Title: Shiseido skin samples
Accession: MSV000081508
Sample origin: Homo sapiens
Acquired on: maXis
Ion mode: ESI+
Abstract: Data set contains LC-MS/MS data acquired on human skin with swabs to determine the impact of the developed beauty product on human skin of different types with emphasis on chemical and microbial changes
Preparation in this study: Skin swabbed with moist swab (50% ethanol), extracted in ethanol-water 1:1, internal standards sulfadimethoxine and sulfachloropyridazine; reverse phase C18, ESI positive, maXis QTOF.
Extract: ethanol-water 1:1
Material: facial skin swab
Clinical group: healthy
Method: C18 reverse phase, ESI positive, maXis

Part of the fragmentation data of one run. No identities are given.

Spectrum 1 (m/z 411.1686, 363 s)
411.1721,100|393.1620,31|331.2159,30|261.1734,13|349.2304,11|241.1429,8|390.7021,5|223.1401,4|332.2167,4|313.2020,4

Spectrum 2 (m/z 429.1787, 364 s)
411.1748,100|331.2181,33|412.1737,33|429.1818,33|323.3168,25|413.1830,17|233.0085,16|313.1371,14|243.1611,14|287.1831,13

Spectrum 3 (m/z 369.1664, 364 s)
369.1654,100|345.2043,11|215.2436,11|275.2558,11|324.3277,11|142.9379,10|127.0692,9|268.2610,9|309.2997,9|367.2585,8

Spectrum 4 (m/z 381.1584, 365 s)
381.1641,100|301.2051,69|319.2144,42|303.2385,34|261.1743,29|259.1600,27|343.8773,26|194.9656,21|243.9215,21|299.8311,21

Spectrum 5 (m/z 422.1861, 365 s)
341.2647,100|342.2713,35|381.1693,28|400.1739,19|399.1706,18|322.3104,17|419.9934,11|365.1396,10|137.1297,10|324.2168,9

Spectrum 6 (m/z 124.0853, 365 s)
124.0857,100|124.0417,36|123.1385,26|123.0932,22

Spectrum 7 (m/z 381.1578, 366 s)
381.1605,100|243.1613,50|319.2223,48|241.1516,40|327.0805,34|307.8564,32|341.0306,31|363.1492,26|305.1562,26|261.1702,24

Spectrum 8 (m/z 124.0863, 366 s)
124.0854,100|100.0346,18|86.9892,14

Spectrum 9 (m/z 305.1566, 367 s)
305.1582,100|170.9506,26|289.1517,11

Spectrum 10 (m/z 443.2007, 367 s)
443.2034,100|363.3087,10|437.1844,6|363.2476,4|419.1685,4|438.2049,4|441.2120,4|361.2461,3|173.0772,2|321.2460,2

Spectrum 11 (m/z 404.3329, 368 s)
283.2610,100|404.3358,20|284.2651,20|402.3553,12|401.1645,5|369.1587,5|111.1017,5|287.1922,4

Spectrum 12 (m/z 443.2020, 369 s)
443.2013,100|363.3086,23|437.1832,7|419.1808,7|363.2455,5|381.2777,4|364.3187,4|423.2679,3|133.0867,2|193.0675,2

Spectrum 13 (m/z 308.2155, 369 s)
306.1700,100|290.9008,81|135.0077,76|230.8527,64|305.1879,58|302.1567,54|233.0334,48

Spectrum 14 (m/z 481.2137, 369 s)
481.2158,100|419.2669,20|375.2377,15|313.2059,12|331.2268,12|437.1875,11|243.1627,10|233.0676,9|261.1702,8|305.2043,7

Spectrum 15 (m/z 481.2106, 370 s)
481.2148,100|419.2777,20|331.2155,17|375.2396,17|243.1604,10|401.2561,10|225.1530,10|287.1861,10|368.1899,8|357.2434,8

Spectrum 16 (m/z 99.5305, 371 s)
88.0218,100|97.0290,83|79.0136,42

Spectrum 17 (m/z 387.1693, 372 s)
369.1622,100|387.1698,75|190.9538,16|351.1530,14|333.1458,13|370.1687,11|172.9483,9|371.1888,7|192.9438,7|197.2264,5

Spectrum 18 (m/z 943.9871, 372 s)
943.9863,100|667.3164,25|339.1570,14|481.2106,8|354.8261,7|256.8685,7|649.3140,7|731.1951,6|638.5622,6|113.1272,6

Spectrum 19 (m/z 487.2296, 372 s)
487.2285,100|227.2003,18|228.1995,6|339.7064,5|175.0518,5|376.8695,4|407.2676,4|383.2681,4|181.0764,4|188.1082,4

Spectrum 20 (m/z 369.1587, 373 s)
369.1592,100|190.9516,55|208.9627,37|154.9306,35|172.9431,25|351.1412,22|344.8768,14|283.2610,13|271.1930,10|210.9612,10

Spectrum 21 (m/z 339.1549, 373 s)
339.1565,100|142.9369,31|273.1607,10|227.1950,8|151.0716,8|264.1282,7|281.8683,7|317.2022,6|272.8882,6|196.0865,5

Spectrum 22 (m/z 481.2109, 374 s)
481.2159,100|227.1990,78|461.2518,32|419.2693,31|133.0852,19|331.2130,14|223.1529,13|227.2889,12|259.1500,12|89.0600,11

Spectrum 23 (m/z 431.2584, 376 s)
431.2574,100|227.2021,65|429.3116,44|177.1100,30|318.1100,26|421.1862,25|305.1953,24|310.2821,24|403.1924,23|183.1951,22

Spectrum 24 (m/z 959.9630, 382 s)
959.9643,100|355.2082,16|580.3300,16|569.2690,15|610.9138,14|681.7443,13|726.1347,13|611.3662,12|715.8016,12|217.1644,12

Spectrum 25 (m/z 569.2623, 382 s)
569.2624,100|489.3136,71|490.3142,17|227.1976,17|233.0663,17|491.0605,16|375.2350,15|133.0780,14|349.2249,13|288.9287,13

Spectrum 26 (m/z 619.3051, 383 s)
619.3096,100|499.3647,10|500.3650,8|239.0919,7|539.3594,6|502.7810,5|456.0006,4|617.4505,4|475.8252,3|307.9509,3

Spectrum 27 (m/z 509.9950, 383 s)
507.4945,100|498.4910,92|499.0058,30|491.1574,23|279.0690,20|133.0875,19|475.3748,18|377.9900,18|416.3939,18|259.1117,16

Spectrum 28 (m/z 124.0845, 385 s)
124.0864,100|105.0021,13

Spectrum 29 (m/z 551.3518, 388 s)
551.3539,100|177.1123,19|200.0974,16|428.8344,10|495.7887,10|276.1625,10|513.7479,10|531.3609,10|242.0997,9|461.2592,9

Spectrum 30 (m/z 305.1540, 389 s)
305.1569,100|233.8888,23|285.2862,12|201.0719,10|245.1066,9|264.8351,6|275.2828,5|268.7932,4

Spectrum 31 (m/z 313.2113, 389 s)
313.2117,100|311.2065,19|222.0304,14|122.1102,12|237.0559,12|293.1647,12|294.0202,12|266.8676,9|240.1130,8

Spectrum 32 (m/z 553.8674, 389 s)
133.0824,100|551.3502,70|103.0792,56|398.8423,55|164.0410,54|552.3524,54|240.1226,50|213.2271,47|259.0701,44|316.2189,44

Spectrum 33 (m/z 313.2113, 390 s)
313.2159,100|234.0756,14|197.8781,13|212.8568,13|311.2040,13|294.1592,13|270.9411,9|276.8939,8|311.1531,8|295.0965,7

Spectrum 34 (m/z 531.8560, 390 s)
386.4656,100|95.0117,95|262.1224,90|348.8411,89|377.2204,86|335.3004,83|493.5052,83|240.1070,79|351.0065,78|523.8636,77

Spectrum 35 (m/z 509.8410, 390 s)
507.4957,100|133.0830,98|508.3251,97|177.1143,71|166.0846,68|287.1636,68|295.1495,67|488.8676,61|134.0909,52|420.1589,52

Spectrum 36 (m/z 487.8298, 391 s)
133.0874,100|177.1119,97|89.0579,91|210.1095,42|254.1358,41|87.0447,40|442.8234,39|232.1205,38|333.1885,37|431.0077,36

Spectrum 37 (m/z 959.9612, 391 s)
957.6342,100|959.9677,57|834.8610,15|376.3270,14|847.1127,13|851.6055,10|920.6613,10|317.2010,10|287.2444,10|738.6508,10

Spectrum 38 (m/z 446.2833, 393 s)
446.2859,100|443.7717,32|257.2465,22|144.0760,19|386.7722,17|89.0586,17|322.8815,15|428.8424,15|241.2164,15|244.9080,14

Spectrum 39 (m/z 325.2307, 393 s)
186.2195,100|293.8752,39|302.0330,36|301.1663,30|234.0731,28|272.8865,26|232.9476,25|278.1759,21|186.9181,20|308.9005,16

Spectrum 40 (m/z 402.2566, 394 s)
402.2588,100|399.7568,24|364.1869,23|190.1038,22|400.2512,21|383.0175,15|211.1467,13|270.2406,12|325.2729,12|245.0891,11

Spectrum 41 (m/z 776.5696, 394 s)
776.5709,100|759.5255,29|133.0850,14|350.8721,13|221.1252,12|660.3298,11|283.2588,11|418.7704,11|600.3389,11|152.0554,10

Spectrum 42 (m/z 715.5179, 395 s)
715.5103,100|133.0840,35|177.1167,32|257.2476,30|651.5289,29|125.1280,25|213.2270,24|221.1333,23|701.3998,23|547.3345,21

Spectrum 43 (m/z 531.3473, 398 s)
531.3500,100|473.3454,12|474.3540,3|255.2244,2|339.9777,2|508.5090,2|253.1890,1|529.3173,1|204.1147,1|320.9176,1

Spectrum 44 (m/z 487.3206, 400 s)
487.3255,100|408.8787,8|469.8302,7|211.2047,7|342.8787,7|336.2094,6|271.0624,6|256.9071,5|468.3080,5|277.1984,5

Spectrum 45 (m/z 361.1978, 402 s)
281.2421,100|338.8844,17|339.3907,13|282.2521,12|308.8929,9|195.1234,7|245.9072,7|283.2488,7|180.8826,7|261.0234,6

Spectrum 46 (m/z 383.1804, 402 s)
383.1842,100|235.0891,5|381.1667,4|97.1035,4|310.8342,4|352.7990,3|369.2701,3|381.2971,3|142.9340,3|364.8663,2

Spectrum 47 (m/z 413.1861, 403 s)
395.1786,100|413.1839,87|315.2201,42|333.2333,24|316.2249,24|377.1606,19|339.2209,16|251.1656,15|289.2067,14|271.1870,13

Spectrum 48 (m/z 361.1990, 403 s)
281.2481,100|282.2478,33|291.8578,22|205.0799,16|288.8481,14|359.3696,13|345.9042,12|342.2091,12|108.0841,12|300.2633,10

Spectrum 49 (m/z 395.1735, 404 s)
395.1729,100|315.2216,34|377.1673,16|269.1860,11|378.1733,11|271.1863,11|116.9919,9|333.2278,8|287.1881,7|310.9100,7

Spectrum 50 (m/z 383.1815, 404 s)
383.1867,100|227.1992,11|142.9364,10|303.2232,9|285.1122,8|381.3332,8|228.0953,7|381.2495,7|291.1783,7|165.1273,7

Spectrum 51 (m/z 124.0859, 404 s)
124.0854,100|88.9489,9

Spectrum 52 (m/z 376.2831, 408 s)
332.8914,100|329.2570,97|156.0994,96|262.8552,88|177.1610,87|149.1348,86|330.1897,73|360.8609,71|254.8767,53|292.9501,52

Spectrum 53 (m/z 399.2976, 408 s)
339.2669,100|340.2702,39|399.3011,37|261.1093,17|397.2912,17|397.3297,11|249.9435,8|259.1569,7|364.3018,7|329.8793,7

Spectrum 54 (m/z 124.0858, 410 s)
124.0862,100|124.0385,11

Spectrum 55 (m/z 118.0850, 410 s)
118.0865,100|100.0215,17

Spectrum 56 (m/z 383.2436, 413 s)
107.0683,100|303.2850,35|187.0296,21|336.3302,17|354.3686,14|89.0625,13|324.3300,11|205.0435,9|365.1591,9|108.0727,9

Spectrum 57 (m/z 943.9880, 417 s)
943.9940,100|427.2179,17|830.4649,13|133.0857,12|760.9052,12|782.6800,12|742.0114,12|571.8607,11|351.1917,11|171.0292,10

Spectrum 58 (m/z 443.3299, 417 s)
443.3289,100|359.2423,35|383.3824,15|261.2185,15|225.1607,14|359.3985,14|158.9656,13|419.1493,12|304.0888,11|441.3110,11

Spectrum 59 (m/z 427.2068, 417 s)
427.2090,100|347.3178,11|380.6693,6|101.0700,6|396.0135,6|382.2555,5|83.0877,5|254.8754,5|379.9600,5|425.3139,4

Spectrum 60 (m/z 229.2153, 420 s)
229.2120,100|103.0778,41|109.0994,35|212.0968,34|212.9156,34|106.0709,24|183.1079,20

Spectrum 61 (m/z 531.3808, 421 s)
531.3865,100|471.2434,13|466.8327,10|311.2895,9|323.8997,8|133.0769,8|264.8996,8|519.4949,8|341.0118,7|419.2657,7

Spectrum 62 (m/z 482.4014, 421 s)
465.2180,100|465.3876,35|307.2192,22|480.2936,22|466.3826,20|89.0614,18|222.0327,17|182.9954,17|353.7870,17|102.0657,17

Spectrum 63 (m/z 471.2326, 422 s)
471.2360,100|283.1815,7|173.1189,6|446.1297,6|196.1011,5|187.1587,5|468.4402,5|311.2395,5|142.9429,4|374.2336,4

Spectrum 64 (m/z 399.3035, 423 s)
399.3089,100|149.0199,12|205.9161,9|397.2719,8|363.3176,6|328.9531,6|267.0877,6|393.2318,5|397.4226,4|248.0512,4

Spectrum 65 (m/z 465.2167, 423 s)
465.2166,100|253.1826,25|359.2515,21|269.1785,21|369.3019,19|403.2695,18|385.2589,17|408.2001,16|287.1929,14|299.0650,13

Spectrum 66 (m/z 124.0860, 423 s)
124.0862,100|124.1512,10|124.0347,9

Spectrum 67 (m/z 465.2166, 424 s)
465.2168,100|403.2695,55|271.1948,52|289.2071,43|449.2573,34|269.1761,29|404.2775,29|287.1898,24|223.0618,20|349.2034,20

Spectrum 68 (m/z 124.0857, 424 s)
124.0877,100|124.0378,12

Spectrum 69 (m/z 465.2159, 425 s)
465.2188,100|359.2455,31|403.2681,24|449.2508,19|315.2197,14|344.8716,10|369.2885,9|333.2331,8|369.3231,8|289.2059,8

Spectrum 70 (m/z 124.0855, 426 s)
124.0859,100|123.0133,7|124.4401,4

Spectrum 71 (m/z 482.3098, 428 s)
482.3135,100|330.8823,15|479.3078,15|479.8154,15|471.8263,15|283.2565,13|223.1155,12|451.3269,12|168.1640,11|277.0873,11

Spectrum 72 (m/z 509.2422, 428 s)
509.2450,100|429.2909,14|507.5086,10|175.0850,10|426.8466,7|382.9345,7|245.1546,7|242.2252,6|447.2930,6|450.8167,6

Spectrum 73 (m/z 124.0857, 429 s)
124.0871,100|97.0729,16

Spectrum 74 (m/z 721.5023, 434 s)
721.5057,100|441.2666,1|719.5759,1|403.0847,1|437.2807,1|707.4070,1|570.1816,1|677.4142,1|315.1934,1

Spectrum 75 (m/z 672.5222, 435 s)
672.5204,100|655.4998,17|656.5046,10|285.2826,9|578.8893,8|365.1207,7|125.0990,7|273.0691,7|589.4267,7|461.2795,6

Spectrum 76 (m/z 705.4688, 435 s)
705.4759,100|703.4695,4|680.9791,3|493.9062,2|255.1717,2|177.1156,2|402.8365,2|250.1420,2|89.0579,2|247.0496,2

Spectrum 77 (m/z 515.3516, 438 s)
515.3573,100|513.3470,24|458.3502,17|402.8076,14|249.0034,14|171.0573,13|496.8004,13|140.9796,13|397.2683,13|97.1022,13

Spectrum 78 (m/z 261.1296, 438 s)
261.1299,100|184.0993,12|184.8883,10|244.9146,9|189.0871,8|245.2251,7|149.0682,6|197.0057,5|169.9863,5

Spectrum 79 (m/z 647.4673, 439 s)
647.4684,100|527.3830,3|609.9633,3|374.8253,3|580.9446,2|132.1043,2|420.8302,2|133.0836,2|447.2946,2|593.3016,2

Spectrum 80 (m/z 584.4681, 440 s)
584.4604,100|502.3811,56|538.7937,53|380.0718,53|501.3716,51|471.2231,47|582.3919,46|564.7349,43|486.3140,42|567.4464,41

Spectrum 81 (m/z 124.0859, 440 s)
124.0853,100|123.0915,17|124.0369,15|124.1172,9

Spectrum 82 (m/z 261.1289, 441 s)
261.1266,100|185.9155,14|238.9428,13|220.9040,11|219.8820,9|167.0194,8|178.9878,7

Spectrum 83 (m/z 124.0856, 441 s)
124.0861,100|84.6886,3

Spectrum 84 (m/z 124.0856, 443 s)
124.0872,100|89.9222,3

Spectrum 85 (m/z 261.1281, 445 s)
261.1307,100|109.1097,15|243.0999,12|219.0921,6

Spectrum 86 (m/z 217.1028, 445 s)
217.1024,100|175.9687,14|177.0626,12|80.9472,11|185.0460,9

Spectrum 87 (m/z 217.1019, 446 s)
217.1048,100|169.0149,15|166.9069,12

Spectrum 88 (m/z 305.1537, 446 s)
305.1575,100|252.9068,25|170.1969,18|209.0388,17|288.8993,16

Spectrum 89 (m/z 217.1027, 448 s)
217.1064,100|196.9639,19|176.1067,16

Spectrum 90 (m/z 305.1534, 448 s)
305.1564,100|122.1050,8|288.8911,7|260.8912,6|227.0618,6|239.0036,6

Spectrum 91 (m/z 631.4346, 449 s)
631.4415,100|297.2168,14|133.0844,13|629.4246,12|161.1161,12|551.3984,10|387.1921,10|449.3067,10|288.0741,9|325.2150,9

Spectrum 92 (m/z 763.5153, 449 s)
763.5139,100|424.3222,5|507.4564,4|462.8004,4|479.2378,4|454.7316,4|496.7245,4|265.2563,4|162.0934,4|321.1466,3

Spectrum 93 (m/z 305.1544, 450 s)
305.1544,100|303.1385,13|258.1180,11|263.8919,9|162.0677,9|283.1174,8|270.8511,8|261.8920,8|262.8940,7

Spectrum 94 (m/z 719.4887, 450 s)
719.4932,100|717.4807,4|582.3209,3|260.9038,3|487.3003,3|340.3231,3|418.3232,2|201.1607,2|169.1020,2|622.4147,2

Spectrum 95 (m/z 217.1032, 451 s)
187.0536,100|200.3566,56

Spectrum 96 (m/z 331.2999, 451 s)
331.3032,100|239.2355,32|260.9089,30|127.0054,27|311.2715,26|314.2822,25|313.2856,25|147.0799,23|236.8716,22|75.0262,22

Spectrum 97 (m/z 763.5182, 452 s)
763.5156,100|212.9198,8|516.7722,7|280.0276,7|448.3155,7|336.8559,6|760.9727,6|333.2242,6|125.0672,5|323.0941,5

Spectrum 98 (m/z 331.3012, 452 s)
118.0739,100|170.0022,90|127.0907,71|149.0688,71|233.0776,66|149.0936,55|97.0457,48|313.2837,43|121.0662,12

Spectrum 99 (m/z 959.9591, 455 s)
959.9556,100|90.0634,33|660.3776,29|677.4443,23|957.5425,21|219.0555,20|483.0082,20|647.8419,20|608.6561,20|432.9384,19

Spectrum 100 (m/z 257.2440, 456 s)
257.2472,100|233.9060,24|230.1657,21|212.2381,21|133.0866,19|97.0715,19|95.0884,18|151.1016,18|102.0610,11|185.8740,11
